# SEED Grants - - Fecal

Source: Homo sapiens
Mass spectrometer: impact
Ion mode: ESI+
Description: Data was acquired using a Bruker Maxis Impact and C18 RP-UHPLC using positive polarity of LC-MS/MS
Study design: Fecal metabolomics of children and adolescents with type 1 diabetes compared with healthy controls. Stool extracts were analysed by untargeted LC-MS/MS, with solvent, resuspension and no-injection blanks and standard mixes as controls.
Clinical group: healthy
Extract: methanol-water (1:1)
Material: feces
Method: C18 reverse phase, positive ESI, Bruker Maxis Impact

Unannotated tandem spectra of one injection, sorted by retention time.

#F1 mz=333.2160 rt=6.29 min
very strong, 70-100%: 149.066
strong, 30-70%: 105.038,333.216
medium, 10-30%: 247.093,331.200
weak, 0-10%: 81.073,105.074,106.040,150.068,193.010,197.016,215.028,229.081,273.149

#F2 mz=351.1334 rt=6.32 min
very strong, 70-100%: 351.135
medium, 10-30%: 329.216,349.207
weak, 0-10%: 215.031,215.071,233.083,277.144,293.196,311.200,333.214,349.251

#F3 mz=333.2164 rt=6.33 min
very strong, 70-100%: 149.066
strong, 30-70%: 105.036,333.219
medium, 10-30%: 150.070,331.200
weak, 0-10%: 209.078,227.076,245.079

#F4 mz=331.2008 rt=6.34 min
very strong, 70-100%: 149.065
strong, 30-70%: 105.036,119.054,163.082
medium, 10-30%: 331.202
weak, 0-10%: 95.052,106.040,125.099,150.069,191.065,209.081,215.014,311.201,329.211

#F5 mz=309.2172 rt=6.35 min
very strong, 70-100%: 193.130
medium, 10-30%: 123.048
weak, 0-10%: 81.037,109.031,131.090,133.072,135.085,165.098,194.136,215.032,245.083,307.165,307.196,309.218

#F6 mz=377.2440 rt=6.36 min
very strong, 70-100%: 149.065
medium, 10-30%: 105.037,267.169,377.246
weak, 0-10%: 135.122,150.070,175.026,193.035,245.081,249.159,263.109,277.105,375.262

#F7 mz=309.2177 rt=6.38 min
very strong, 70-100%: 193.130
strong, 30-70%: 165.098
medium, 10-30%: 123.049,179.114
weak, 0-10%: 105.038,107.090,149.103,166.099,181.133,194.135,215.034,307.161,307.200,309.220

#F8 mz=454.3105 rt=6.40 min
very strong, 70-100%: 313.287
medium, 10-30%: 282.290,314.288,405.178
weak, 0-10%: 95.089,155.018,239.247,283.289,369.211,387.169,406.180,423.188,447.198,451.272

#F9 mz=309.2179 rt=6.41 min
very strong, 70-100%: 165.098
medium, 10-30%: 105.038,179.113,193.129
weak, 0-10%: 107.091,131.088,151.120,166.101,197.021,215.030,263.211,277.072,307.201,309.215

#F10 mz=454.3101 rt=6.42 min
very strong, 70-100%: 313.286
medium, 10-30%: 282.290,314.290,405.176
weak, 0-10%: 95.090,98.987,109.105,155.017,283.294,369.206,387.169,406.184,423.192,451.285

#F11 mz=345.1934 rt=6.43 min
very strong, 70-100%: 105.037,345.194
strong, 30-70%: 163.081,289.130
medium, 10-30%: 233.065
weak, 0-10%: 98.981,106.040,147.123,164.085,215.033,215.053,217.049

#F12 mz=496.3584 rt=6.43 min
very strong, 70-100%: 184.081
medium, 10-30%: 104.111,496.358
weak, 0-10%: 86.100,125.005,185.085,258.120,313.285,478.347

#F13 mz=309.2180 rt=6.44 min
very strong, 70-100%: 165.097
medium, 10-30%: 105.037,179.113
weak, 0-10%: 95.089,135.086,136.936,166.100,179.010,184.080,197.020,215.030,245.197,263.211,291.207

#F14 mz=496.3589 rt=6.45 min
very strong, 70-100%: 184.081
medium, 10-30%: 104.111,496.360
weak, 0-10%: 86.100,125.004,185.083,258.121,313.286,478.346

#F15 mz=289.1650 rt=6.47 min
very strong, 70-100%: 184.081
strong, 30-70%: 104.111,112.995,136.935,154.948,172.958,198.976,216.987
medium, 10-30%: 125.005,131.007,139.038,149.018,180.964,210.975

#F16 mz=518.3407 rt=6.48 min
very strong, 70-100%: 459.267
strong, 30-70%: 104.111
medium, 10-30%: 146.987,313.287,460.267,518.340
weak, 0-10%: 86.099,105.114,184.082,233.088,314.288,461.272,515.315,515.375

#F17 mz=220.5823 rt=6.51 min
very strong, 70-100%: 105.038,197.020,215.032
strong, 30-70%: 179.009
medium, 10-30%: 95.052,160.996
weak, 0-10%: 77.041,153.028,180.011,203.068,216.035,217.082

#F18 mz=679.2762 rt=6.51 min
very strong, 70-100%: 337.118
strong, 30-70%: 365.151
medium, 10-30%: 338.121,366.154
weak, 0-10%: 339.124

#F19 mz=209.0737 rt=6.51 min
very strong, 70-100%: 105.038
strong, 30-70%: 197.021
medium, 10-30%: 95.051,149.067,179.010
weak, 0-10%: 77.041,117.005,160.996,174.993,193.043

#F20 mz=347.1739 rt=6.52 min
very strong, 70-100%: 105.037
strong, 30-70%: 106.042,163.083,215.031
medium, 10-30%: 149.066,155.073,164.084,165.089,179.008,197.020,235.043,291.108
weak, 0-10%: 136.058,345.214

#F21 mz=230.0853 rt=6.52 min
very strong, 70-100%: 197.021,215.031
strong, 30-70%: 105.038,179.009
medium, 10-30%: 95.054,160.997
weak, 0-10%: 77.041,106.041,117.006,198.023,216.035

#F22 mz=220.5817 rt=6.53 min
very strong, 70-100%: 105.038,197.020,215.032
strong, 30-70%: 179.009
medium, 10-30%: 95.053,160.998,216.034
weak, 0-10%: 56.967,77.040,106.042,117.005,198.022,217.086,219.026

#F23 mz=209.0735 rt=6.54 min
very strong, 70-100%: 105.038
strong, 30-70%: 197.020
medium, 10-30%: 117.005,149.065,160.998,179.010
weak, 0-10%: 77.041,84.963,95.051,106.041,184.975,185.057,193.048,203.069

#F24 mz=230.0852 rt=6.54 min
very strong, 70-100%: 215.031
strong, 30-70%: 105.038,179.009,197.021
medium, 10-30%: 160.998
weak, 0-10%: 77.041,95.053,106.042,117.006,198.024,216.036

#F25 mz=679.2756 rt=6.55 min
very strong, 70-100%: 337.118
strong, 30-70%: 365.150
medium, 10-30%: 338.121,366.154
weak, 0-10%: 339.124

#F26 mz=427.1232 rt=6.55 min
very strong, 70-100%: 105.038
strong, 30-70%: 163.082,197.021,215.031,365.151,427.122
medium, 10-30%: 106.041,160.998,179.009,399.124,419.193
weak, 0-10%: 255.065,357.206,366.156

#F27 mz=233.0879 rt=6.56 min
very strong, 70-100%: 215.031
strong, 30-70%: 105.038,179.009,197.021
medium, 10-30%: 95.053,160.998,216.034
weak, 0-10%: 77.042,106.042,117.006,180.014,198.023,202.024,217.031

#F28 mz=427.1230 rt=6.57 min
very strong, 70-100%: 105.037,215.032
strong, 30-70%: 163.083,179.009,197.020,365.150,427.123
medium, 10-30%: 161.000,399.133,417.137,419.193
weak, 0-10%: 106.041,255.063,366.156

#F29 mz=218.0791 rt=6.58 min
very strong, 70-100%: 105.038,197.021,215.032
strong, 30-70%: 179.010
medium, 10-30%: 117.004,160.997
weak, 0-10%: 77.041,95.051,106.037,150.993,198.021

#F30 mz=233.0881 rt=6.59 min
very strong, 70-100%: 105.038,215.032
strong, 30-70%: 179.009,197.020
medium, 10-30%: 77.041,160.997
weak, 0-10%: 95.053,106.040,117.005,166.001,180.011,198.024,216.036,219.026

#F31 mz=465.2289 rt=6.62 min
very strong, 70-100%: 419.192
strong, 30-70%: 437.204
medium, 10-30%: 383.171,401.184,420.194,461.220,463.296
weak, 0-10%: 105.037,365.163,435.168,438.205,439.218,443.206,462.303

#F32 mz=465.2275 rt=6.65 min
very strong, 70-100%: 295.086,419.193
strong, 30-70%: 105.038,437.206
medium, 10-30%: 149.064,163.082,197.020,215.032,383.174,401.180,420.199,461.213,463.296,463.316

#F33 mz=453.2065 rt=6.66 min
very strong, 70-100%: 453.207
medium, 10-30%: 331.165
weak, 0-10%: 105.038,155.078,163.138,172.953,313.177,337.219,351.167,369.178,371.176,419.193,451.286,451.317

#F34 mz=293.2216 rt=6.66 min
very strong, 70-100%: 215.032
strong, 30-70%: 105.037,179.008,197.021
medium, 10-30%: 149.066,160.998
weak, 0-10%: 93.073,100.996,145.024,163.034,181.046,245.117,267.067,285.076

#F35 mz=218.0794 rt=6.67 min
very strong, 70-100%: 105.037,215.032
strong, 30-70%: 179.009,197.020
medium, 10-30%: 95.052,160.999
weak, 0-10%: 77.041,106.043,150.989,169.003,173.057,184.011,198.024,216.036

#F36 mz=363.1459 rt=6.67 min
very strong, 70-100%: 105.038
strong, 30-70%: 163.082,215.032
medium, 10-30%: 106.041,164.086,179.010,197.021,243.110
weak, 0-10%: 77.042,95.053,160.999,216.034,255.064

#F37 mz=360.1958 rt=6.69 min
very strong, 70-100%: 105.038,163.082
medium, 10-30%: 197.020,215.032
weak, 0-10%: 77.042,95.053,106.041,160.999,164.086,179.009

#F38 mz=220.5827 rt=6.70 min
very strong, 70-100%: 105.039,215.032
strong, 30-70%: 179.010,197.021
medium, 10-30%: 77.042,95.053,160.999
weak, 0-10%: 106.041,117.007,150.990,180.011,198.024,199.054,216.035

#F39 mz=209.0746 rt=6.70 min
very strong, 70-100%: 105.038
strong, 30-70%: 179.009,197.021
medium, 10-30%: 77.043,95.053,161.000
weak, 0-10%: 56.969,84.963,106.040,117.007,149.067,155.047,189.049,199.074

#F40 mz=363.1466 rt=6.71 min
very strong, 70-100%: 105.038
strong, 30-70%: 163.083,215.032
medium, 10-30%: 106.042,164.086,179.010,197.020
weak, 0-10%: 77.042,95.053,160.998,216.036,243.110,341.086,359.097

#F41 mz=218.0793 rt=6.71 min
very strong, 70-100%: 105.038,215.032
strong, 30-70%: 179.009,197.021
medium, 10-30%: 95.053,160.999
weak, 0-10%: 56.967,77.042,117.008,150.992,169.001,180.012,198.023,216.037

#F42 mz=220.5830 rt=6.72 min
very strong, 70-100%: 105.039,197.021,215.032
strong, 30-70%: 179.010
medium, 10-30%: 77.041,95.053,160.999
weak, 0-10%: 106.042,117.007,150.991,180.014,198.024,211.036,216.036

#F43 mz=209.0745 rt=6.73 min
very strong, 70-100%: 105.039
strong, 30-70%: 179.010,197.021
medium, 10-30%: 77.042,95.054,149.066,160.998
weak, 0-10%: 56.968,106.046,117.005,171.042,185.052,198.026,199.069

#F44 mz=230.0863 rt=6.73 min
very strong, 70-100%: 105.039,197.022,215.033
strong, 30-70%: 179.010
medium, 10-30%: 95.053,160.998
weak, 0-10%: 77.042,106.043,117.006,163.083,198.025,216.036

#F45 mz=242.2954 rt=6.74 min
very strong, 70-100%: 105.038,197.021,215.033
strong, 30-70%: 179.009
medium, 10-30%: 160.998,216.036,242.297
weak, 0-10%: 77.042,95.053,106.040,150.992,198.027,233.042,239.045

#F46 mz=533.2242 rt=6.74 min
very strong, 70-100%: 105.038,163.083,362.144,503.160
strong, 30-70%: 301.124,399.129,521.170
medium, 10-30%: 164.086,215.032,363.147,381.118,400.133,504.163,522.176

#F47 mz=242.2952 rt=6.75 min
very strong, 70-100%: 197.021,215.032
strong, 30-70%: 105.038,179.010
medium, 10-30%: 106.042,160.999,242.295
weak, 0-10%: 77.042,85.104,95.053,163.084,180.014,198.024,216.037

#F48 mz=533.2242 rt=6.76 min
very strong, 70-100%: 105.038,163.083,362.144,503.159
strong, 30-70%: 399.129,521.170
medium, 10-30%: 164.086,215.032,301.123,363.147,381.118,400.133,504.163
weak, 0-10%: 319.064

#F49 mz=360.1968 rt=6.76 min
very strong, 70-100%: 105.038,163.083
medium, 10-30%: 197.021,215.032
weak, 0-10%: 77.041,95.053,106.041,160.998,164.086,179.009,319.062

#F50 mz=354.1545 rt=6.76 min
very strong, 70-100%: 105.038
medium, 10-30%: 163.083
weak, 0-10%: 106.041,197.025,199.054,215.034,221.084,239.090,303.087,337.222,351.228,352.238

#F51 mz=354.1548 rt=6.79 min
very strong, 70-100%: 105.038
strong, 30-70%: 163.084
medium, 10-30%: 337.217
weak, 0-10%: 95.054,106.042,164.088,197.019,215.033,303.084

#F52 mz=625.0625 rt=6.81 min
very strong, 70-100%: 622.055
strong, 30-70%: 625.062
medium, 10-30%: 622.720,623.058
weak, 0-10%: 89.064,133.092,247.217,407.219,451.249,478.010,540.027,558.041,622.415,623.393

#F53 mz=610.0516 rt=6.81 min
very strong, 70-100%: 610.051
medium, 10-30%: 608.044,608.379
weak, 0-10%: 89.063,133.091,144.083,166.098,177.120,247.217,267.168,365.151,407.223,451.252,606.449

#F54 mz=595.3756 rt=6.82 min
very strong, 70-100%: 595.375
medium, 10-30%: 593.370,593.703
weak, 0-10%: 89.064,121.070,133.091,144.084,166.097,177.121,247.217,407.223,451.248,495.277,592.435

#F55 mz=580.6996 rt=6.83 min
very strong, 70-100%: 580.699
medium, 10-30%: 578.693,579.027
weak, 0-10%: 89.064,133.092,144.084,166.098,177.121,247.217,407.222,451.250,495.279,578.388,578.892

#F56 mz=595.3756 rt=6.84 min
very strong, 70-100%: 595.375
medium, 10-30%: 593.370,593.703
weak, 0-10%: 89.063,121.070,133.092,144.084,166.099,177.120,247.218,291.244,407.220,451.251,495.276

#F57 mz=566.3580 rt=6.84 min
very strong, 70-100%: 566.358
strong, 30-70%: 564.018,564.351
medium, 10-30%: 564.686
weak, 0-10%: 89.063,133.092,144.084,166.098,177.120,247.217,407.221,451.250,495.277,563.428

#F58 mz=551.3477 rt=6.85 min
very strong, 70-100%: 551.347
strong, 30-70%: 549.341,549.676
weak, 0-10%: 89.064,121.070,133.092,144.083,166.097,177.120,247.217,291.247,407.221,451.246,495.279

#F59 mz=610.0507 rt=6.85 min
very strong, 70-100%: 610.051
medium, 10-30%: 608.046,608.378
weak, 0-10%: 89.063,133.092,144.083,166.098,177.120,247.217,407.223,451.249,495.278,606.452,607.456

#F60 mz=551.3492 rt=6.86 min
very strong, 70-100%: 551.349
strong, 30-70%: 549.344,549.678
weak, 0-10%: 89.064,121.070,133.092,144.084,166.099,177.121,247.218,277.108,407.224,451.251,495.280
